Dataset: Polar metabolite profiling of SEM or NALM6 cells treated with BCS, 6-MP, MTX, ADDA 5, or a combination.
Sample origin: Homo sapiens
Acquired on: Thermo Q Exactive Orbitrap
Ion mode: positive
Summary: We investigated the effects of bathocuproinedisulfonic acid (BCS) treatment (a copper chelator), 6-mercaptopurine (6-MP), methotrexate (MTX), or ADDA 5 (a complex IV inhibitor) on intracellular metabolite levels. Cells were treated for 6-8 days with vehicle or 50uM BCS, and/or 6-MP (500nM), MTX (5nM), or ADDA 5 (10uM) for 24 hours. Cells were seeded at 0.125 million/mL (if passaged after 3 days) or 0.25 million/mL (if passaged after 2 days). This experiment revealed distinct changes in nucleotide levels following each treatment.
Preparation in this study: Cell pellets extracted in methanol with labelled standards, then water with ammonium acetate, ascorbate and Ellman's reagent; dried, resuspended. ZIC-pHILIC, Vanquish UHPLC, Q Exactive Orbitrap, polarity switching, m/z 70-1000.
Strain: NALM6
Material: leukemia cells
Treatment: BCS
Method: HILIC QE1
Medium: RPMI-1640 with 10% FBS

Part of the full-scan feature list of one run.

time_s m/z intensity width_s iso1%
481 147.123 3.6e5 22 -
481 133.060 3.2e5 8 -
481 143.048 2.7e5 14 -
481 789.129 2.5e5 10 -
481 169.985 2.5e5 16 -
481 151.047 2.3e5 14 -
481 97.076 2.2e5 6 -
481 130.089 2.2e5 35 -
481 73.076 1.9e5 14 -
481 147.055 1.5e5 29 -
481 215.102 1.4e5 14 -
481 351.103 1.2e5 19 -
481 130.034 9.0e4 14 -
481 170.092 8.9e4 10 -
481 152.082 8.8e4 27 -
483 148.003 8.3e5 16 -
483 130.055 8.1e5 26 -
483 167.048 6.8e5 13 -
483 131.047 4.7e5 11 -
483 108.011 3.6e5 11 -
483 124.124 3.0e5 18 -
483 522.119 2.6e5 6 -
483 183.040 2.0e5 19 -
483 273.018 2.0e5 6 -
483 174.087 1.9e5 24 -
483 221.003 1.9e5 11 -
483 103.086 1.7e5 27 -
483 112.087 1.5e5 21 -
483 194.117 1.4e5 35 -
483 127.019 1.3e5 11 -
483 307.113 1.2e5 29 -
485 130.044 8.4e5 16 -
485 130.043 3.8e5 13 -
485 773.075 2.2e5 8 -
485 173.092 1.7e5 27 -
485 560.078 1.4e5 16 -
485 362.107 1.3e5 26 -
485 102.091 1.3e5 98 -
485 267.083 1.1e5 19 -
485 137.034 1.1e5 11 -
485 433.331 1.0e5 16 -
486 201.050 4.3e5 18 -
486 398.033 3.0e5 11 -
486 523.047 2.5e5 13 -
486 119.085 2.1e5 153 -
486 126.017 2.0e5 8 -
486 124.098 1.7e5 30 -
486 135.080 1.6e5 34 -
486 200.183 1.4e5 98 -
486 150.127 1.4e5 26 -
486 131.085 1.1e5 29 -
488 124.076 5.1e5 6 -
488 144.982 5.0e5 26 -
488 147.088 4.7e5 6 -
488 147.063 4.3e5 13 -
488 125.093 3.0e5 27 -
488 130.060 2.4e5 18 -
488 147.090 2.2e5 24 -
488 106.086 1.4e5 29 -
489 130.054 4.5e5 19 -
489 476.069 2.6e5 13 -
489 146.980 2.3e5 24 -
489 171.040 1.0e5 8 -
491 277.066 9.8e4 13 -
493 141.018 8.3e5 26 -
493 147.084 7.9e5 18 -
493 209.076 6.2e5 19 -
493 219.061 5.3e5 22 -
493 231.097 5.1e5 30 -
493 131.047 5.0e5 11 -
493 130.056 4.2e5 18 -
493 147.028 4.0e5 14 -
493 473.119 3.3e5 10 -
493 147.065 3.0e5 21 -
493 626.977 2.9e5 11 -
493 348.139 2.7e5 21 -
493 113.023 2.3e5 32 -
493 156.065 2.1e5 24 -
493 301.114 2.1e5 6 -
493 130.009 1.9e5 18 -
493 406.097 1.7e5 11 -
493 374.071 1.7e5 16 -
493 312.092 1.6e5 11 -
493 145.060 1.6e5 26 -
493 319.063 1.5e5 19 -
493 365.082 1.4e5 13 -
493 377.028 1.4e5 14 -
493 344.073 1.4e5 22 -
493 135.101 1.3e5 42 -
493 161.055 1.3e5 11 -
493 541.140 1.2e5 19 -
494 219.097 4.4e5 18 -
494 129.018 4.0e5 21 -
494 129.065 3.1e5 32 -
494 335.107 2.6e5 21 -
494 389.011 2.6e5 16 -
494 261.071 2.2e5 18 -
494 416.067 1.9e5 18 -
494 393.113 1.2e5 21 -
496 384.077 7.9e5 16 -
496 236.076 7.4e5 21 -
496 248.076 5.8e5 21 -
496 386.092 4.1e5 18 -
496 261.107 3.7e5 21 -
496 259.092 3.7e5 21 -
496 200.055 3.7e5 21 -
496 178.042 3.7e5 21 -
496 156.029 3.6e5 29 -
496 353.071 3.4e5 11 -
496 210.060 3.4e5 16 -
496 389.032 3.3e5 8 -
496 391.047 3.1e5 14 -
496 370.097 3.0e5 18 -
496 277.055 2.3e5 11 -
496 273.071 2.1e5 19 -
496 366.066 2.0e5 16 -
496 333.044 1.9e5 18 -
496 100.039 1.8e5 106 -
496 252.071 1.7e5 16 -
496 400.071 1.7e5 18 -
496 163.071 1.6e5 30 -
496 376.086 1.6e5 11 -
496 378.102 1.5e5 26 -
496 349.039 1.5e5 16 -
496 308.090 1.5e5 14 -
496 144.029 1.2e5 27 -
496 394.097 1.1e5 21 -
496 330.081 8.7e4 13 -
497 192.050 8.5e5 22 -
497 194.066 6.3e5 22 -
497 351.043 4.1e5 10 -
497 199.021 1.8e5 11 -
497 332.097 1.7e5 8 -
497 243.061 1.7e5 19 -
497 337.030 1.6e5 6 -
497 407.129 9.5e4 10 -
499 336.091 8.6e5 21 -
499 322.076 7.5e5 27 -
499 215.066 5.9e5 14 -
499 166.071 5.8e5 19 -
499 291.082 5.7e5 13 -
499 537.040 5.5e5 13 -
499 276.071 5.4e5 21 -
499 378.083 5.3e5 19 -
499 230.065 4.9e5 26 -
499 394.078 4.9e5 16 -
499 360.060 4.7e5 14 -
499 396.113 4.3e5 11 -
499 266.086 4.0e5 24 -
499 277.102 3.9e5 27 -
499 290.086 3.8e5 27 -
499 227.066 3.8e5 13 -
499 493.110 3.6e5 6 -
499 197.055 3.2e5 13 -
499 73.076 3.2e5 10 -
499 179.045 3.1e5 10 -
499 306.081 3.0e5 14 -
499 363.114 3.0e5 14 -
499 176.055 3.0e5 35 -
499 318.080 2.9e5 16 -
499 382.042 2.8e5 13 -
499 217.081 2.7e5 24 -
499 304.065 2.7e5 16 -
499 308.097 2.6e5 18 -
499 232.042 2.5e5 10 -
499 365.105 2.5e5 14 -
499 267.060 2.1e5 13 -
499 199.071 2.1e5 10 -
499 250.055 2.1e5 16 -
499 235.092 2.1e5 16 -
499 517.129 2.0e5 10 -
499 217.045 1.9e5 13 -
499 288.070 1.9e5 16 -
499 348.091 1.9e5 14 -
499 350.108 1.8e5 26 -
499 188.055 1.8e5 26 -
499 230.027 1.8e5 13 -
499 244.081 1.7e5 19 -
499 205.081 1.7e5 22 -
499 332.060 1.7e5 14 -
499 311.050 1.7e5 10 -
499 89.071 1.6e5 26 -
499 274.091 1.6e5 16 -
499 352.087 1.5e5 29 -
499 377.118 1.5e5 21 -
499 377.087 1.4e5 19 -
499 326.107 1.4e5 11 -
499 264.084 1.4e5 10 -
499 320.108 1.3e5 10 -
499 322.113 1.3e5 30 -
499 90.091 1.3e5 22 -
499 358.124 1.3e5 21 -
499 347.108 1.2e5 14 -
499 322.095 1.1e5 13 -
499 139.086 1.1e5 26 -
499 346.112 9.7e4 14 -
501 104.070 7.9e5 18 -
501 174.039 7.6e5 27 -
501 231.061 6.1e5 21 -
501 157.060 4.6e5 16 -
501 361.182 4.4e5 14 -
501 88.039 4.3e5 11 -
501 339.103 4.3e5 13 -
501 303.082 4.1e5 13 -
501 483.108 3.9e5 11 -
501 393.102 3.9e5 16 -
501 190.070 3.8e5 19 -
501 316.064 3.5e5 18 -
501 216.050 3.5e5 21 -
501 264.071 3.4e5 22 -
501 74.023 3.3e5 10 -
501 381.113 3.3e5 18 -
501 192.086 3.3e5 21 -
501 124.076 3.2e5 21 -
501 375.040 3.0e5 18 -
501 364.123 3.0e5 13 -
501 258.060 2.7e5 16 -
501 361.085 2.5e5 13 -
501 272.087 2.5e5 14 -
501 334.075 2.4e5 21 -
501 238.091 2.3e5 18 -
501 246.060 1.9e5 18 -
501 222.097 1.9e5 59 -
501 399.012 1.8e5 13 -
501 179.027 1.7e5 24 -
501 281.061 1.7e5 34 -
501 323.108 1.7e5 26 -
501 344.097 1.6e5 34 -
501 279.090 1.5e5 43 -
501 391.017 1.5e5 10 -
501 209.055 1.4e5 18 -
501 289.054 1.4e5 19 -
501 255.059 1.3e5 24 -
501 174.127 1.3e5 27 -
501 360.091 1.3e5 8 -
501 214.090 1.3e5 19 -
501 359.108 1.3e5 22 -
501 168.068 1.2e5 16 -
501 289.102 1.2e5 42 -
501 354.102 1.2e5 8 -
501 104.110 1.1e5 6 -
501 251.087 1.1e5 14 -
501 111.007 1.1e5 13 -
502 124.123 4.7e5 6 -
502 178.071 4.0e5 13 -
502 124.096 3.7e5 11 -
502 224.076 2.6e5 24 -
502 134.057 2.0e5 8 -
502 287.087 1.8e5 27 -
502 181.990 1.8e5 54 -
502 159.028 1.4e5 16 -
502 434.092 1.3e5 22 -
502 154.061 1.1e5 10 -
502 262.103 9.7e4 10 -
504 148.053 6.4e5 16 -
504 123.079 5.0e5 18 -
504 290.098 4.3e5 14 -
504 257.076 4.0e5 37 -
504 249.071 3.9e5 19 -
504 95.013 3.2e5 24 -
504 175.071 2.7e5 11 -
504 221.003 2.0e5 24 -
504 87.044 1.7e5 13 -
504 195.135 1.6e5 175 -
504 233.084 1.1e5 18 -
505 498.108 8.4e5 8 -
505 409.108 6.3e5 10 -
505 252.107 3.5e5 19 -
505 355.067 2.2e5 26 -
505 285.069 1.9e5 13 -
505 101.034 1.7e5 18 -
505 228.232 1.1e5 8 -
507 508.109 2.3e5 13 -
507 80.049 1.4e5 26 -
507 271.092 1.2e5 6 -
509 131.034 6.9e5 14 -
509 148.012 6.1e5 8 -
509 172.060 3.4e5 30 -
509 152.016 2.9e5 24 -
509 461.206 1.7e5 11 -
509 91.724 1.6e5 16 -
509 128.070 1.5e5 74 -
509 138.091 1.4e5 11 -
509 158.081 1.3e5 26 -
510 351.033 3.8e5 11 -
510 241.081 3.6e5 8 -
510 203.102 3.3e5 16 -
510 85.028 3.1e5 19 -
510 340.087 2.1e5 26 -
510 150.076 2.0e5 16 -
510 203.113 1.7e5 16 -
510 184.051 1.4e5 16 -
510 353.028 1.3e5 6 -
510 135.101 1.2e5 40 -
512 338.118 6.1e5 11 -
512 148.109 4.5e5 16 -
512 302.098 3.3e5 24 -
512 192.024 2.8e5 11 -
512 130.056 2.4e5 14 -
512 232.092 2.2e5 19 -
512 317.082 2.2e5 11 -
512 72.081 8.3e4 11 -
513 198.052 3.5e5 14 -
513 399.129 3.2e5 11 -
513 391.097 3.1e5 27 -
513 180.050 2.8e5 19 -
513 143.056 2.7e5 13 -
513 136.112 1.6e5 103 -
513 112.087 1.6e5 37 -
513 246.060 1.4e5 14 -
513 233.085 1.1e5 14 -
513 187.071 1.0e5 26 -
513 215.102 9.6e4 22 -
515 184.139 3.0e5 22 -
515 384.114 2.4e5 16 -
515 604.059 1.4e5 6 -
515 602.026 1.3e5 13 -
515 387.103 1.2e5 8 -
515 89.055 1.1e5 8 -
515 181.097 1.1e5 14 -
515 120.055 7.5e4 18 -
517 222.029 4.5e5 18 -
517 160.060 2.9e5 95 -
517 156.042 2.8e5 18 -
517 389.120 2.7e5 14 -
517 86.096 1.6e5 24 -
517 242.126 1.6e5 22 -
517 390.063 1.5e5 11 -
517 401.139 1.3e5 18 -
517 203.062 1.3e5 98 -
517 91.724 1.2e5 22 -
517 194.117 1.2e5 45 -
517 131.085 1.1e5 16 -
517 408.113 7.7e4 11 -
518 124.999 7.4e5 21 -
518 185.070 6.9e5 21 -
518 184.080 6.5e5 22 -
518 96.044 6.4e5 21 -
518 238.044 6.2e5 16 -
518 110.057 5.4e5 14 -
518 120.102 3.2e5 29 -
518 88.039 3.1e5 19 -
518 421.109 2.5e5 19 -
518 184.056 2.5e5 18 -
518 184.006 2.5e5 21 -
518 396.199 2.3e5 6 -
518 184.087 1.9e5 16 -
518 370.167 1.5e5 38 -
518 79.043 1.5e5 13 -
518 445.977 1.5e5 38 -
518 200.055 1.1e5 16 -
518 113.034 1.0e5 14 -
518 150.026 9.9e4 10 -
518 365.118 9.7e4 8 -
518 208.060 9.2e4 21 -
518 278.121 7.3e4 11 -
520 123.079 6.9e5 6 -
520 126.093 3.7e5 10 -
520 115.039 2.9e5 18 -
520 126.055 2.7e5 86 -
520 125.092 2.5e5 37 -
520 145.068 2.4e5 26 -
520 82.052 1.7e5 8 -
520 135.080 1.7e5 21 -
520 124.075 1.4e5 26 -
520 237.108 1.3e5 27 -
521 145.049 1.3e5 27 -
521 361.124 8.3e4 10 -
523 240.107 1.3e5 16 -
523 199.144 8.9e4 8 -
525 285.069 1.4e5 10 -
525 244.081 1.3e5 29 -
525 362.156 1.1e5 24 -
525 436.108 8.7e4 11 -
526 710.116 2.6e5 8 -
526 345.105 2.4e5 16 -
526 660.146 1.1e5 16 -
526 247.140 1.0e5 10 -
526 332.060 8.0e4 16 -
528 499.062 3.7e5 24 -
528 530.054 3.5e5 18 -
528 543.024 2.8e5 16 -
528 584.144 2.1e5 6 -
528 529.046 2.1e5 21 -
528 193.053 1.2e5 13 -
528 283.078 1.2e5 51 -
528 174.127 1.1e5 11 -
528 118.065 1.0e5 18 -
528 151.086 9.7e4 8 -
529 413.064 5.2e5 19 -
529 397.069 4.4e5 19 -
529 981.141 3.0e5 11 47
529 438.220 2.7e5 40 -
529 328.109 2.3e5 22 -
529 311.094 2.2e5 16 -
529 304.102 1.5e5 8 -
529 352.320 1.4e5 21 -
529 159.076 1.4e5 35 -
529 493.075 1.2e5 21 -
529 463.118 1.1e5 13 -
